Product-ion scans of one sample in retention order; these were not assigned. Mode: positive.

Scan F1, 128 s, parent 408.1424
tall [above 50% of base peak] at m/z 217.0697 232.0719 241.0770.
medium [10-50%] at m/z 135.0363 144.0358 149.0824 175.0498 194.0798 195.0872 204.0594 210.0754 235.0784 273.0487 287.0665 320.1046.
short [below 10%] at m/z 166.0454 195.0596 223.0683 243.0776 253.0359 269.0556.

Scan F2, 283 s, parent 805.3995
tall [above 50% of base peak] at m/z 805.3970.
medium [10-50%] at m/z 273.2192 463.2696.
short [below 10%] at m/z 185.0442 255.2093 274.2258 319.2271 464.2714 622.0291 644.0017.

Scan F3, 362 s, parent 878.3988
tall [above 50% of base peak] at m/z 308.1263.
medium [10-50%] at m/z 309.1296 326.1366.
short [below 10%] at m/z 310.1323 327.1396 456.6920 593.2625 594.2659.

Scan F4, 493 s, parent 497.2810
tall [above 50% of base peak] at m/z 497.2786.
medium [10-50%] at m/z 441.2234.

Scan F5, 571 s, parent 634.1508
tall [above 50% of base peak] at m/z 634.1509.
medium [10-50%] at m/z 357.0702.
short [below 10%] at m/z 223.0623 225.0590 286.0093 300.0579 301.0546 355.0721 356.0737 358.0682 373.0985 431.0858.

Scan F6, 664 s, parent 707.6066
tall [above 50% of base peak] at m/z 707.6055.
short [below 10%] at m/z 203.0531 365.1017 705.4955 705.5890.

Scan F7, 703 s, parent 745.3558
tall [above 50% of base peak] at m/z 577.4467.
medium [10-50%] at m/z 355.2836 578.4493.
short [below 10%] at m/z 183.1745 377.2635 439.3791 461.3591 579.4510.

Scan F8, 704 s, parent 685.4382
tall [above 50% of base peak] at m/z 685.4358.
short [below 10%] at m/z 683.4284.

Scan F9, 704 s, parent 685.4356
tall [above 50% of base peak] at m/z 685.4368.
short [below 10%] at m/z 365.0969.

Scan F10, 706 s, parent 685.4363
tall [above 50% of base peak] at m/z 685.4368.

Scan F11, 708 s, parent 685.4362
tall [above 50% of base peak] at m/z 685.4368.

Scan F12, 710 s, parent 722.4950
tall [above 50% of base peak] at m/z 685.4366.
medium [10-50%] at m/z 551.3293 686.4406.
short [below 10%] at m/z 495.2683 496.2751 552.3348 553.3353 607.3934 608.3967 609.3954 663.4542 664.4727.

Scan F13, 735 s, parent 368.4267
tall [above 50% of base peak] at m/z 368.4274.
medium [10-50%] at m/z 195.9719.
short [below 10%] at m/z 87.9783 152.9629.

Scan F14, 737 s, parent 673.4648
tall [above 50% of base peak] at m/z 605.4764.
medium [10-50%] at m/z 405.3024 606.4811 607.4784.
short [below 10%] at m/z 383.3149 384.3236 406.3027 439.3869 461.3618 462.3609.

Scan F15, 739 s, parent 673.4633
tall [above 50% of base peak] at m/z 605.4771.
medium [10-50%] at m/z 383.3171 606.4811.
short [below 10%] at m/z 183.1799 384.3176 405.2979 406.3056 439.3804 440.3829 461.3595 462.3599 607.4844 608.4957.

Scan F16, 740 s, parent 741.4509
tall [above 50% of base peak] at m/z 605.4760.
medium [10-50%] at m/z 383.3189 405.2980 606.4836.
short [below 10%] at m/z 127.1129 158.9660 384.3154 439.3800 461.3605 607.4840 738.7589 739.2728.

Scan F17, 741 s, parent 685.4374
tall [above 50% of base peak] at m/z 685.4370.
short [below 10%] at m/z 605.4761 683.6231.

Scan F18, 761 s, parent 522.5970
tall [above 50% of base peak] at m/z 522.5977.
short [below 10%] at m/z 270.3168.

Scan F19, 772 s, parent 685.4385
tall [above 50% of base peak] at m/z 685.4398.
short [below 10%] at m/z 683.3618 683.4360.

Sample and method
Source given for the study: food metagenome
MS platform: maXis
Sample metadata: method: C18 RP-UHPLC, Bruker maXis Impact Q-TOF, positive mode LC-MS/MS; extract: ethanol; material: food and beverage
Data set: Global Foodomics dataset 3500
Keywords: food
MassIVE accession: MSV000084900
